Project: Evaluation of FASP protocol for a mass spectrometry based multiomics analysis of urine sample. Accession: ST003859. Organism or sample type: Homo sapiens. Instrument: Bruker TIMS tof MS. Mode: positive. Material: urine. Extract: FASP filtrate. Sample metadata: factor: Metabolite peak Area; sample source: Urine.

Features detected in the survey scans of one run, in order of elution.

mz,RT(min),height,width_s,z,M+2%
303.067,4.92,1.8e3,5,-,-
364.106,4.92,1.8e3,3,-,-
150.028,4.93,5.6e3,5,-,-
42.033,4.93,3.3e3,6,-,-
541.121,4.93,3.0e3,4,1,-
447.119,4.93,2.3e3,5,1,-
366.134,4.93,1.8e3,6,-,-
248.056,4.93,1.7e3,6,-,-
204.084,4.94,8.2e3,5,1,42
183.111,4.94,4.8e3,6,-,-
199.080,4.94,4.3e3,23,-,-
361.099,4.94,3.8e3,3,1,-
515.143,4.94,3.6e3,3,1,-
144.064,4.94,3.2e3,6,-,-
304.146,4.94,2.2e3,7,-,-
268.162,4.94,1.7e3,6,-,-
288.141,4.95,7.8e3,9,-,-
357.125,4.95,6.6e3,5,-,-
436.181,4.95,6.2e3,5,1,-
262.162,4.95,5.7e3,6,1,-
67.028,4.95,4.6e3,4,-,-
69.008,4.95,4.2e3,6,-,-
531.138,4.95,4.0e3,3,1,-
69.044,4.95,4.0e3,5,-,-
342.162,4.95,3.8e3,5,1,-
55.029,4.95,3.7e3,6,-,-
224.089,4.95,3.6e3,5,-,-
269.147,4.95,3.3e3,5,-,-
433.140,4.95,2.7e3,4,-,-
895.221,4.95,2.5e3,3,1,-
713.180,4.95,2.4e3,3,-,-
254.099,4.95,2.3e3,5,-,-
313.172,4.95,2.2e3,9,-,-
270.105,4.95,2.0e3,5,-,-
879.227,4.95,1.9e3,3,-,-
68.049,4.95,1.7e3,12,-,-
130.048,4.96,6.0e3,6,-,-
262.125,4.96,2.4e3,5,-,-
330.077,4.96,1.7e3,6,-,-
155.054,4.97,4.8e3,5,-,-
220.061,4.97,4.6e3,7,-,-
205.031,4.97,3.6e3,5,-,-
547.132,4.97,2.6e3,5,1,-
339.115,4.97,2.3e3,6,-,-
126.028,4.97,2.2e3,3,-,-
316.146,4.97,2.2e3,6,-,-
231.078,4.97,2.1e3,6,-,-
387.072,4.97,2.0e3,3,-,-
729.174,4.97,1.9e3,4,1,-
267.131,4.98,4.5e3,5,1,-
289.172,4.98,2.4e3,5,-,-
53.013,4.98,2.2e3,6,-,-
316.128,4.98,2.2e3,5,1,-
243.050,4.98,1.9e3,5,-,-
375.219,4.99,5.8e3,5,-,-
420.144,4.99,4.0e3,5,1,-
334.157,4.99,3.9e3,6,1,-
282.116,4.99,2.4e3,5,-,-
338.083,4.99,2.1e3,4,-,-
429.167,4.99,1.9e3,4,-,-
299.156,4.99,1.8e3,5,-,-
329.166,5.00,6.3e3,4,1,-
468.190,5.00,4.6e3,5,-,-
281.146,5.00,4.2e3,6,1,-
252.086,5.00,4.2e3,7,1,-
456.719,5.00,2.8e3,4,2,-
300.139,5.00,2.4e3,5,2,-
283.125,5.00,2.1e3,9,-,-
297.087,5.00,2.0e3,3,-,-
269.110,5.01,6.3e3,4,-,-
184.094,5.01,4.4e3,5,-,-
301.136,5.01,2.8e3,8,-,-
389.126,5.01,2.7e3,4,1,-
255.142,5.01,2.7e3,5,-,-
133.048,5.01,2.2e3,5,-,-
307.061,5.01,2.2e3,4,-,-
210.110,5.01,1.8e3,11,-,-
302.083,5.01,1.8e3,5,-,-
531.198,5.01,1.7e3,3,-,-
239.097,5.02,6.9e3,6,1,-
376.087,5.02,6.1e3,5,1,11
274.161,5.02,3.7e3,5,1,-
569.151,5.02,1.8e3,3,-,-
651.217,5.02,1.7e3,4,1,-
303.188,5.03,3.2e3,5,-,-
352.098,5.03,2.4e3,5,1,-
366.128,5.03,2.2e3,6,-,-
440.208,5.03,2.0e3,5,1,-
567.307,5.04,2.4e3,6,1,-
197.042,5.04,2.4e3,4,-,-
247.072,5.04,2.1e3,7,-,-
209.126,5.05,7.6e3,5,1,-
331.091,5.05,5.5e3,3,-,-
595.215,5.05,4.2e3,3,1,-
374.134,5.05,3.9e3,4,-,-
112.074,5.05,2.9e3,5,-,-
277.082,5.05,2.8e3,6,-,-
85.028,5.05,2.6e3,5,-,-
344.177,5.05,2.4e3,3,-,-
320.092,5.05,2.0e3,5,-,-
